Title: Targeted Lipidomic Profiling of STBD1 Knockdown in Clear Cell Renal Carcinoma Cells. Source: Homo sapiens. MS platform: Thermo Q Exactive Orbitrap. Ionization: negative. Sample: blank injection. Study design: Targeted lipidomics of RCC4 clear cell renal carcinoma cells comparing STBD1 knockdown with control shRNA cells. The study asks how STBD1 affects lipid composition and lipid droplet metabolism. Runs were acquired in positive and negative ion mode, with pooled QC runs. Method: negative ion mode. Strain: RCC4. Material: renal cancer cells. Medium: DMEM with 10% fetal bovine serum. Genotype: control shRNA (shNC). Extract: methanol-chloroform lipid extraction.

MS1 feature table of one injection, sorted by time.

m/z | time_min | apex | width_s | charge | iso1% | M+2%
791.4918 | 12.11 | 2.0e4 | 6 | - | - | -
279.8569 | 12.11 | 1.8e4 | 28 | - | - | -
789.6114 | 12.14 | 4.6e4 | 6 | - | - | -
901.6645 | 12.14 | 4.0e4 | 12 | 1 | 37 | -
257.8194 | 12.14 | 1.6e4 | 13 | - | - | -
231.8711 | 12.14 | 1.5e4 | 15 | - | - | -
317.8308 | 12.14 | 1.5e4 | 13 | - | - | -
598.8556 | 12.14 | 1.1e4 | 51 | - | - | -
947.6603 | 12.16 | 4.7e4 | 8 | 1 | 64 | -
226.9623 | 12.16 | 1.3e4 | 24 | - | - | -
744.5910 | 12.19 | 2.5e4 | 20 | 1 | 55 | -
1221.8213 | 12.22 | 5.7e4 | 7 | 1 | 63 | -
782.6071 | 12.22 | 2.0e4 | 16 | - | - | -
871.6949 | 12.22 | 1.7e4 | 18 | - | - | -
771.6396 | 12.22 | 1.3e4 | 7 | - | - | -
1206.8105 | 12.25 | 3.5e4 | 7 | 1 | 80 | -
697.5445 | 12.25 | 1.2e4 | 8 | - | - | -
913.6675 | 12.27 | 2.5e4 | 10 | - | - | -
700.5268 | 12.27 | 2.2e4 | 10 | - | - | -
831.5971 | 12.27 | 1.4e4 | 29 | - | - | -
328.9041 | 12.27 | 1.3e4 | 23 | - | - | -
656.5765 | 12.30 | 1.4e5 | 6 | - | - | -
892.6078 | 12.30 | 1.1e5 | 8 | 1 | 50 | -
890.6087 | 12.30 | 8.7e4 | 6 | - | - | -
754.5671 | 12.30 | 7.6e4 | 8 | - | - | -
845.6798 | 12.30 | 7.0e4 | 13 | - | - | -
683.5956 | 12.30 | 6.9e4 | 13 | 1 | 48 | -
780.5835 | 12.30 | 5.5e4 | 6 | 1 | 61 | -
566.9026 | 12.30 | 2.1e4 | 67 | - | - | -
530.8676 | 12.30 | 1.7e4 | 38 | - | - | -
694.7865 | 12.30 | 1.6e4 | 38 | - | - | -
233.9305 | 12.30 | 1.5e4 | 18 | - | - | -
1465.9696 | 12.30 | 1.4e4 | 52 | - | - | -
443.3019 | 12.30 | 1.3e4 | 21 | - | - | -
454.9279 | 12.30 | 1.2e4 | 25 | - | - | -
1316.7688 | 12.33 | 1.3e5 | 7 | 1 | 68 | -
914.6460 | 12.33 | 8.9e4 | 8 | 1 | 64 | 50
810.6832 | 12.33 | 7.8e4 | 7 | - | - | -
637.5892 | 12.33 | 6.1e4 | 8 | 1 | 43 | -
1238.7527 | 12.33 | 5.7e4 | 7 | 1 | 79 | 69
1134.7900 | 12.33 | 5.6e4 | 7 | - | - | -
1384.7562 | 12.33 | 3.9e4 | 7 | 1 | 105 | -
627.5602 | 12.33 | 3.9e4 | 7 | - | - | -
933.6926 | 12.33 | 3.4e4 | 7 | - | - | -
751.5669 | 12.33 | 2.9e4 | 7 | - | - | -
955.6056 | 12.33 | 2.4e4 | 7 | - | - | -
1306.7404 | 12.33 | 2.4e4 | 7 | - | - | -
674.5105 | 12.33 | 2.3e4 | 7 | - | - | -
1197.7857 | 12.33 | 2.2e4 | 8 | - | - | -
1265.9806 | 12.33 | 2.2e4 | 33 | - | - | -
644.8518 | 12.33 | 1.8e4 | 37 | - | - | -
232.9148 | 12.33 | 1.6e4 | 21 | - | - | -
390.8919 | 12.33 | 1.5e4 | 21 | - | - | -
859.6277 | 12.33 | 1.5e4 | 16 | - | - | -
210.0771 | 12.33 | 1.4e4 | 23 | - | - | -
393.8940 | 12.33 | 1.4e4 | 46 | - | - | -
395.9091 | 12.33 | 1.3e4 | 39 | - | - | -
271.1555 | 12.33 | 1.2e4 | 29 | - | - | -
461.8821 | 12.33 | 1.2e4 | 20 | - | - | -
241.1082 | 12.33 | 1.2e4 | 23 | - | - | -
966.6483 | 12.35 | 1.4e5 | 8 | 1 | 49 | -
866.5919 | 12.35 | 1.0e5 | 8 | 1 | 41 | -
864.5945 | 12.35 | 9.0e4 | 7 | 1 | 55 | -
888.6313 | 12.35 | 7.3e4 | 7 | 1 | 51 | -
784.6679 | 12.35 | 7.1e4 | 6 | - | - | -
956.6158 | 12.35 | 4.9e4 | 8 | - | - | -
786.8438 | 12.35 | 2.5e4 | 49 | - | - | -
487.3224 | 12.35 | 2.3e4 | 26 | - | - | -
283.2281 | 12.35 | 2.2e4 | 18 | - | - | -
323.9096 | 12.35 | 2.1e4 | 62 | - | - | -
638.8256 | 12.35 | 2.0e4 | 33 | - | - | -
213.0150 | 12.35 | 1.6e4 | 56 | - | - | -
860.8486 | 12.35 | 1.6e4 | 26 | - | - | -
556.8768 | 12.35 | 1.4e4 | 18 | - | - | -
331.1768 | 12.35 | 1.4e4 | 34 | - | - | -
673.8758 | 12.35 | 1.3e4 | 52 | - | - | -
594.8425 | 12.35 | 1.3e4 | 20 | - | - | -
303.1454 | 12.35 | 1.2e4 | 42 | - | - | -
710.6325 | 12.38 | 1.3e5 | 7 | 1 | 52 | -
700.6025 | 12.38 | 1.1e5 | 7 | 1 | 50 | -
727.6221 | 12.38 | 5.0e4 | 7 | 1 | 43 | -
709.6112 | 12.38 | 4.2e4 | 15 | - | - | -
825.6140 | 12.38 | 3.7e4 | 7 | - | - | -
745.5570 | 12.38 | 1.7e4 | 8 | - | - | -
375.8783 | 12.38 | 1.7e4 | 114 | - | - | -
227.0925 | 12.38 | 1.7e4 | 49 | - | - | -
692.8542 | 12.38 | 1.4e4 | 46 | - | - | -
854.8309 | 12.38 | 1.4e4 | 28 | - | - | -
730.8208 | 12.38 | 1.2e4 | 23 | - | - | -
560.8095 | 12.38 | 1.1e4 | 44 | - | - | -
692.6209 | 12.41 | 8.7e4 | 16 | 1 | 48 | -
682.5925 | 12.41 | 8.6e4 | 15 | - | - | -
806.5975 | 12.41 | 4.5e4 | 12 | - | - | -
730.6128 | 12.41 | 4.2e4 | 6 | 1 | 45 | -
848.6184 | 12.41 | 4.1e4 | 6 | 1 | 55 | 27
740.6422 | 12.41 | 3.9e4 | 8 | 1 | 42 | -
562.8240 | 12.41 | 1.4e4 | 8 | - | - | -
663.8470 | 12.41 | 1.4e4 | 6 | - | - | -
726.5413 | 12.41 | 1.3e4 | 13 | - | - | -
494.8367 | 12.41 | 1.2e4 | 33 | - | - | -
662.8316 | 12.41 | 1.2e4 | 18 | - | - | -
438.8745 | 12.41 | 1.1e4 | 26 | - | - | -
695.5954 | 12.44 | 1.1e5 | 6 | 1 | 45 | -
792.5823 | 12.44 | 8.7e4 | 6 | 1 | 59 | -
712.5260 | 12.44 | 4.5e4 | 6 | - | - | -
936.6770 | 12.44 | 4.2e4 | 8 | 1 | 58 | -
714.5241 | 12.44 | 4.0e4 | 6 | - | - | -
674.5867 | 12.44 | 3.1e4 | 6 | - | - | -
684.6176 | 12.44 | 2.6e4 | 6 | - | - | -
882.7032 | 12.44 | 2.0e4 | 15 | 1 | 51 | -
774.8012 | 12.44 | 1.3e4 | 26 | - | - | -
858.6603 | 12.46 | 1.1e5 | 6 | - | - | -
652.5898 | 12.49 | 9.2e4 | 8 | 1 | 46 | -
642.5608 | 12.49 | 8.6e4 | 7 | 1 | 39 | -
605.8892 | 12.49 | 2.0e4 | 54 | - | - | -
595.8596 | 12.49 | 1.6e4 | 39 | - | - | -
485.3489 | 12.49 | 1.3e4 | 47 | - | - | -
657.8892 | 12.49 | 1.1e4 | 33 | - | - | -
200.9397 | 12.49 | 1.1e4 | 24 | - | - | -
859.6610 | 12.52 | 1.2e5 | 10 | 1 | 45 | -
864.6717 | 12.52 | 1.1e5 | 8 | 1 | 61 | 41
1044.7580 | 12.52 | 1.1e5 | 8 | 1 | 71 | 32
942.6874 | 12.52 | 5.3e4 | 7 | - | - | -
978.6489 | 12.52 | 5.0e4 | 7 | 1 | 71 | -
1112.7449 | 12.52 | 4.4e4 | 7 | - | - | -
812.6194 | 12.52 | 3.3e4 | 12 | 1 | 44 | -
796.6691 | 12.52 | 3.1e4 | 7 | - | - | -
731.5798 | 12.52 | 1.2e4 | 8 | - | - | -
824.5800 | 12.55 | 8.8e4 | 12 | 1 | 50 | -
956.6518 | 12.55 | 6.4e4 | 7 | 1 | 57 | -
892.5668 | 12.55 | 4.4e4 | 12 | 1 | 49 | -
876.5931 | 12.55 | 3.9e4 | 7 | - | - | -
878.5932 | 12.55 | 3.5e4 | 7 | - | - | -
694.5923 | 12.55 | 3.3e4 | 7 | - | - | -
960.5527 | 12.55 | 3.0e4 | 12 | 1 | 43 | -
672.5718 | 12.55 | 2.0e4 | 7 | - | - | -
814.5513 | 12.55 | 1.6e4 | 12 | - | - | -
313.2025 | 12.55 | 1.2e4 | 29 | - | - | -
714.6260 | 12.57 | 3.0e4 | 7 | - | - | -
786.6022 | 12.57 | 3.0e4 | 8 | 1 | 53 | -
704.6232 | 12.57 | 2.4e4 | 10 | - | - | -
704.5950 | 12.57 | 2.3e4 | 7 | - | - | -
1028.5408 | 12.57 | 1.9e4 | 11 | - | - | -
1076.7002 | 12.60 | 1.3e5 | 8 | 1 | 56 | 51
1035.7322 | 12.60 | 9.7e4 | 8 | 1 | 65 | -
1222.7034 | 12.60 | 9.3e4 | 7 | 1 | 69 | 27
1144.6880 | 12.60 | 6.4e4 | 7 | 1 | 62 | -
1290.6911 | 12.60 | 5.3e4 | 7 | - | - | -
1212.6773 | 12.60 | 3.8e4 | 8 | 1 | 62 | -
1132.7178 | 12.60 | 3.6e4 | 7 | - | - | -
248.9867 | 12.60 | 3.3e4 | 51 | - | - | -
1103.7165 | 12.60 | 3.3e4 | 7 | - | - | -
1280.6631 | 12.60 | 2.6e4 | 7 | - | - | -
948.7739 | 12.60 | 2.4e4 | 15 | - | - | -
1054.6611 | 12.60 | 2.2e4 | 7 | - | - | -
251.0926 | 12.60 | 1.2e4 | 18 | - | - | -
678.6048 | 12.63 | 9.9e4 | 7 | - | - | -
643.5335 | 12.63 | 8.6e4 | 5 | - | - | -
668.5765 | 12.63 | 7.1e4 | 7 | - | - | -
203.9407 | 12.63 | 1.5e4 | 47 | - | - | -
491.3601 | 12.63 | 1.2e4 | 23 | - | - | -
669.5499 | 12.66 | 2.7e4 | 10 | - | - | -
225.1495 | 12.66 | 1.4e4 | 31 | - | - | -
840.7896 | 12.66 | 1.2e4 | 11 | - | - | -
643.8515 | 12.66 | 1.1e4 | 16 | - | - | -
1250.7972 | 12.68 | 4.6e4 | 8 | 1 | 77 | -
1172.7811 | 12.68 | 4.1e4 | 6 | 1 | 74 | 50
894.5809 | 12.68 | 2.2e4 | 11 | - | - | -
231.8711 | 12.68 | 1.6e4 | 28 | - | - | -
285.9088 | 12.68 | 1.4e4 | 29 | - | - | -
526.8544 | 12.68 | 1.2e4 | 47 | - | - | -
328.9042 | 12.68 | 1.2e4 | 20 | - | - | -
473.2832 | 12.71 | 9.8e4 | 16 | - | - | -
684.5476 | 12.71 | 8.8e4 | 8 | - | - | -
675.5163 | 12.71 | 5.8e4 | 8 | 1 | 46 | 33
782.6083 | 12.71 | 5.2e4 | 18 | 1 | 58 | -
826.5950 | 12.71 | 4.2e4 | 13 | 1 | 46 | -
507.8764 | 12.71 | 2.8e4 | 20 | - | - | -
732.5915 | 12.71 | 2.2e4 | 13 | - | - | -
443.8660 | 12.71 | 2.0e4 | 101 | - | - | -
772.8031 | 12.71 | 1.9e4 | 43 | - | - | -
589.9018 | 12.71 | 1.8e4 | 49 | - | - | -
1192.7874 | 12.71 | 1.6e4 | 15 | - | - | -
766.4015 | 12.71 | 1.6e4 | 6 | - | - | -
307.8521 | 12.71 | 1.6e4 | 13 | - | - | -
758.3705 | 12.71 | 1.3e4 | 6 | - | - | -
740.8478 | 12.71 | 1.3e4 | 28 | - | - | -
464.8794 | 12.71 | 1.3e4 | 33 | - | - | -
626.7994 | 12.71 | 1.2e4 | 15 | - | - | -
489.2782 | 12.71 | 1.1e4 | 11 | - | - | -
702.5349 | 12.74 | 3.3e4 | 10 | 1 | 43 | -
371.9013 | 12.74 | 2.7e4 | 118 | - | - | -
886.7112 | 12.74 | 2.2e4 | 11 | - | - | -
275.8798 | 12.74 | 1.8e4 | 31 | - | - | -
940.6268 | 12.74 | 1.6e4 | 13 | - | - | -
511.8536 | 12.74 | 1.5e4 | 52 | - | - | -
816.5701 | 12.74 | 1.4e4 | 11 | - | - | -
962.5670 | 12.74 | 1.4e4 | 7 | - | - | -
850.5957 | 12.74 | 1.4e4 | 13 | - | - | -
930.5978 | 12.74 | 1.3e4 | 8 | - | - | -
1031.6003 | 12.74 | 1.3e4 | 11 | - | - | -
1191.7832 | 12.74 | 1.3e4 | 20 | - | - | -
212.9106 | 12.74 | 1.1e4 | 13 | - | - | -
896.6293 | 12.74 | 1.1e4 | 13 | - | - | -
825.7666 | 12.76 | 2.6e4 | 28 | - | - | -
299.9610 | 12.76 | 1.4e4 | 21 | - | - | -
662.8309 | 12.76 | 1.2e4 | 10 | - | - | -
267.8482 | 12.76 | 1.1e4 | 16 | - | - | -
710.5633 | 12.79 | 4.4e4 | 7 | - | - | -
701.5329 | 12.79 | 3.4e4 | 8 | - | - | -
862.6546 | 12.79 | 3.0e4 | 7 | 1 | 57 | -
1199.6294 | 12.79 | 2.5e4 | 11 | - | - | -
1121.6135 | 12.79 | 2.2e4 | 8 | - | - | -
265.8511 | 12.79 | 2.1e4 | 51 | - | - | -
987.6376 | 12.79 | 1.8e4 | 7 | - | - | -
378.1541 | 12.79 | 1.2e4 | 31 | - | - | -
995.6665 | 12.82 | 1.1e5 | 11 | 1 | 53 | -
670.5923 | 12.82 | 9.8e4 | 7 | 1 | 52 | 31
870.7046 | 12.82 | 7.8e4 | 7 | 1 | 62 | -
1063.6544 | 12.82 | 7.0e4 | 13 | 1 | 56 | -
1131.6417 | 12.82 | 4.0e4 | 11 | 1 | 64 | -
799.6703 | 12.82 | 2.8e4 | 10 | - | - | -
1053.6257 | 12.82 | 2.2e4 | 10 | - | - | -
938.6901 | 12.82 | 2.2e4 | 7 | - | - | -
728.5547 | 12.82 | 2.1e4 | 11 | - | - | -
619.4355 | 12.82 | 1.9e4 | 23 | - | - | -
1267.6153 | 12.82 | 1.6e4 | 8 | - | - | -
986.6417 | 12.82 | 1.6e4 | 10 | - | - | -
1257.5869 | 12.82 | 1.6e4 | 8 | - | - | -
835.8018 | 12.82 | 1.2e4 | 21 | - | - | -
280.9385 | 12.82 | 1.2e4 | 10 | - | - | -
914.6864 | 12.84 | 1.4e5 | 16 | 1 | 62 | 22
850.7853 | 12.84 | 4.1e4 | 11 | - | - | -
982.6739 | 12.84 | 3.5e4 | 12 | 1 | 58 | -
824.7706 | 12.84 | 3.1e4 | 31 | - | - | -
918.6567 | 12.84 | 2.4e4 | 7 | - | - | -
1024.6461 | 12.84 | 1.6e4 | 11 | - | - | -
1051.6644 | 12.84 | 1.4e4 | 7 | - | - | -
317.8308 | 12.84 | 1.3e4 | 8 | - | - | -
502.1383 | 12.84 | 1.3e4 | 15 | - | - | -
1057.7493 | 12.87 | 1.9e4 | 7 | - | - | -
964.7018 | 12.87 | 1.3e4 | 8 | - | - | -
834.6601 | 12.90 | 1.1e5 | 6 | - | - | -
912.6763 | 12.90 | 4.6e4 | 8 | - | - | -
888.6704 | 12.93 | 1.1e5 | 21 | 1 | 73 | -
940.7012 | 12.93 | 4.1e4 | 21 | - | - | -
367.9068 | 12.93 | 3.3e4 | 5 | - | - | -
956.6576 | 12.93 | 2.4e4 | 15 | 1 | 50 | -
950.6914 | 12.96 | 1.4e5 | 10 | 1 | 55 | -
1010.7279 | 12.96 | 1.1e5 | 6 | - | - | -
791.5369 | 12.96 | 1.0e5 | 6 | - | - | -
676.6256 | 12.96 | 8.6e4 | 10 | - | - | -
754.6574 | 12.96 | 7.9e4 | 6 | 1 | 42 | -
731.6297 | 12.96 | 7.6e4 | 6 | - | - | -
771.6397 | 12.96 | 7.0e4 | 11 | - | - | -
718.6137 | 12.96 | 6.3e4 | 15 | - | - | -
744.6303 | 12.96 | 5.9e4 | 6 | - | - | -
899.6969 | 12.96 | 5.2e4 | 8 | - | - | -
783.5081 | 12.96 | 4.9e4 | 6 | - | - | -
312.2052 | 12.96 | 4.7e4 | 11 | - | - | -
247.1188 | 12.98 | 3.7e4 | 44 | - | - | -
254.9170 | 12.98 | 2.6e4 | 46 | - | - | -
680.6201 | 13.01 | 1.3e5 | 5 | - | - | -
962.6079 | 13.01 | 7.7e4 | 8 | 1 | 39 | -
341.2334 | 13.01 | 6.6e4 | 15 | - | - | -
227.1286 | 13.01 | 5.2e4 | 21 | - | - | -
473.3065 | 13.01 | 5.0e4 | 42 | - | - | -
366.8747 | 13.01 | 4.4e4 | 13 | - | - | -
300.9026 | 13.01 | 4.1e4 | 11 | - | - | -
255.1602 | 13.01 | 4.0e4 | 16 | - | - | -
400.9093 | 13.01 | 3.4e4 | 16 | - | - | -
202.9394 | 13.01 | 3.0e4 | 19 | - | - | -
332.9221 | 13.01 | 2.9e4 | 18 | - | - | -
776.8150 | 13.01 | 2.8e4 | 18 | - | - | -
493.2423 | 13.01 | 2.6e4 | 15 | - | - | -
257.9390 | 13.01 | 2.3e4 | 18 | - | - | -
213.0767 | 13.01 | 2.2e4 | 21 | - | - | -
984.6335 | 13.03 | 1.3e5 | 5 | 1 | 55 | -
1060.6495 | 13.03 | 1.2e5 | 8 | 1 | 71 | -
1023.5934 | 13.03 | 1.1e5 | 5 | - | - | -
941.6623 | 13.03 | 8.9e4 | 8 | - | - | -
705.6151 | 13.03 | 6.5e4 | 6 | - | - | -
1050.6208 | 13.03 | 4.9e4 | 6 | - | - | -
315.2543 | 13.03 | 3.9e4 | 18 | - | - | -
267.1968 | 13.03 | 3.9e4 | 14 | - | - | -
265.9508 | 13.03 | 3.6e4 | 13 | - | - | -
537.9014 | 13.03 | 3.6e4 | 175 | - | - | -
295.2280 | 13.03 | 3.6e4 | 14 | - | - | -
304.9143 | 13.03 | 3.2e4 | 18 | - | - | -
294.9530 | 13.03 | 3.0e4 | 34 | - | - | -
536.8847 | 13.03 | 2.9e4 | 226 | - | - | -
440.8891 | 13.03 | 2.9e4 | 15 | - | - | -
322.9047 | 13.03 | 2.5e4 | 23 | - | - | -
514.8937 | 13.06 | 1.3e5 | 26 | - | - | -
236.1051 | 13.06 | 9.3e4 | 8 | - | - | -
708.6079 | 13.06 | 9.1e4 | 7 | - | - | -
945.5773 | 13.06 | 8.8e4 | 6 | 1 | 91 | -
955.6061 | 13.06 | 8.4e4 | 8 | - | - | -
221.1544 | 13.06 | 7.8e4 | 6 | - | - | -
833.7954 | 13.06 | 7.7e4 | 52 | 1 | 52 | -
968.6721 | 13.06 | 7.4e4 | 8 | - | - | -
436.8773 | 13.06 | 7.3e4 | 11 | - | - | -
368.8897 | 13.06 | 7.2e4 | 18 | - | - | -
832.6085 | 13.06 | 6.2e4 | 13 | - | - | -
572.8530 | 13.06 | 5.3e4 | 83 | - | - | -
850.7850 | 13.06 | 5.0e4 | 59 | 1 | 53 | -
947.7720 | 13.06 | 4.8e4 | 23 | - | - | -
203.0597 | 13.06 | 4.7e4 | 11 | - | - | -
362.9409 | 13.06 | 4.6e4 | 155 | - | - | -
640.8409 | 13.06 | 4.2e4 | 108 | - | - | -
498.9147 | 13.06 | 3.9e4 | 15 | - | - | -
421.2266 | 13.06 | 3.9e4 | 13 | - | - | -
213.1492 | 13.06 | 3.9e4 | 15 | - | - | -
430.9272 | 13.06 | 3.6e4 | 26 | - | - | -
254.9266 | 13.06 | 3.0e4 | 16 | - | - | -
650.8689 | 13.09 | 7.0e4 | 137 | - | - | -
204.9400 | 13.09 | 5.0e4 | 16 | - | - | -
718.8563 | 13.09 | 4.5e4 | 182 | - | - | -
936.5924 | 13.09 | 4.4e4 | 10 | - | - | -
468.8970 | 13.09 | 4.2e4 | 13 | - | - | -
248.9842 | 13.09 | 3.4e4 | 54 | - | - | -
1004.5798 | 13.09 | 3.2e4 | 10 | - | - | -
247.9829 | 13.09 | 2.6e4 | 57 | - | - | -
850.6314 | 13.11 | 8.7e4 | 8 | - | - | -
781.5086 | 13.14 | 3.9e4 | 7 | - | - | -
791.5383 | 13.14 | 3.2e4 | 7 | - | - | -
231.8711 | 13.14 | 1.6e4 | 13 | - | - | -
887.7238 | 13.14 | 1.4e4 | 12 | - | - | -
744.5555 | 13.14 | 1.1e4 | 8 | - | - | -
686.5949 | 13.17 | 6.1e4 | 7 | - | - | -
997.6831 | 13.17 | 2.2e4 | 21 | - | - | -
982.6758 | 13.17 | 1.6e4 | 10 | - | - | -
1030.5958 | 13.17 | 1.3e4 | 13 | - | - | -
210.9494 | 13.17 | 1.3e4 | 15 | - | - | -
345.1924 | 13.17 | 1.2e4 | 12 | - | - | -
253.1810 | 13.17 | 1.1e4 | 13 | - | - | -
862.7114 | 13.20 | 8.0e4 | 20 | 1 | 25 | -
214.1447 | 13.20 | 1.4e4 | 54 | - | - | -
930.6996 | 13.22 | 2.2e4 | 20 | - | - | -
205.8395 | 13.22 | 1.8e4 | 51 | - | - | -
265.8512 | 13.22 | 1.7e4 | 51 | - | - | -
511.8535 | 13.22 | 1.5e4 | 53 | - | - | -
238.8916 | 13.22 | 1.4e4 | 49 | - | - | -
501.8623 | 13.22 | 1.2e4 | 51 | - | - | -
824.7711 | 13.25 | 3.7e4 | 79 | - | - | -
279.8570 | 13.25 | 1.5e4 | 53 | - | - | -
874.6911 | 13.31 | 1.1e5 | 8 | - | - | -
952.7062 | 13.31 | 4.3e4 | 7 | - | - | -
575.8642 | 13.31 | 1.8e4 | 49 | - | - | -
253.1448 | 13.31 | 1.4e4 | 43 | - | - | -
762.6236 | 13.33 | 1.3e5 | 7 | 1 | 41 | -
396.8916 | 13.33 | 2.3e4 | 53 | - | - | -
901.7101 | 13.33 | 1.9e4 | 10 | - | - | -
998.6926 | 13.33 | 1.9e4 | 13 | - | - | -
619.4353 | 13.33 | 1.8e4 | 51 | - | - | -
499.3648 | 13.33 | 1.7e4 | 47 | - | - | -
585.8318 | 13.33 | 1.7e4 | 7 | - | - | -
657.8896 | 13.33 | 1.3e4 | 49 | - | - | -
598.8565 | 13.33 | 1.3e4 | 38 | - | - | -
691.5379 | 13.33 | 1.3e4 | 13 | - | - | -
313.2025 | 13.33 | 1.3e4 | 46 | - | - | -
207.0663 | 13.33 | 1.2e4 | 44 | - | - | -
870.7046 | 13.36 | 8.9e4 | 8 | - | - | -
706.8133 | 13.36 | 2.5e4 | 23 | - | - | -
731.8349 | 13.36 | 2.0e4 | 15 | - | - | -
309.2077 | 13.36 | 1.9e4 | 29 | - | - | -
579.8729 | 13.36 | 1.8e4 | 36 | - | - | -
205.9880 | 13.36 | 1.7e4 | 21 | - | - | -
556.8782 | 13.36 | 1.5e4 | 49 | - | - | -
458.8676 | 13.36 | 1.4e4 | 19 | - | - | -
760.8415 | 13.36 | 1.4e4 | 36 | - | - | -
506.8620 | 13.36 | 1.3e4 | 49 | - | - | -
597.8570 | 13.36 | 1.3e4 | 25 | - | - | -
297.1710 | 13.36 | 1.2e4 | 18 | - | - | -
699.4978 | 13.36 | 1.2e4 | 36 | - | - | -
812.6975 | 13.39 | 1.4e5 | 6 | 1 | 50 | -
702.5411 | 13.39 | 1.3e5 | 6 | 1 | 39 | 87
736.6079 | 13.39 | 9.1e4 | 6 | - | - | -
984.6494 | 13.39 | 6.5e4 | 6 | 1 | 57 | -
1062.6657 | 13.39 | 5.4e4 | 6 | - | - | -
504.8651 | 13.39 | 5.4e4 | 223 | - | - | -
957.6228 | 13.39 | 4.1e4 | 6 | - | - | -
942.6688 | 13.39 | 3.1e4 | 6 | - | - | -
1025.6094 | 13.39 | 2.9e4 | 5 | - | - | -
672.8603 | 13.39 | 2.3e4 | 44 | - | - | -
459.8849 | 13.39 | 2.2e4 | 53 | - | - | -
391.8973 | 13.39 | 2.1e4 | 15 | - | - | -
341.2701 | 13.39 | 2.0e4 | 51 | - | - | -
270.2159 | 13.39 | 2.0e4 | 49 | - | - | -
642.8385 | 13.39 | 1.8e4 | 44 | - | - | -
692.8539 | 13.39 | 1.7e4 | 49 | - | - | -
805.5805 | 13.39 | 1.7e4 | 29 | - | - | -
802.4857 | 13.39 | 1.7e4 | 23 | - | - | -
987.6557 | 13.39 | 1.7e4 | 16 | - | - | -
426.8486 | 13.39 | 1.6e4 | 11 | - | - | -
269.1762 | 13.39 | 1.6e4 | 36 | - | - | -
492.8220 | 13.39 | 1.6e4 | 47 | - | - | -
840.7906 | 13.39 | 1.6e4 | 48 | - | - | -
429.1513 | 13.39 | 1.6e4 | 26 | - | - | -
634.8906 | 13.39 | 1.5e4 | 44 | - | - | -
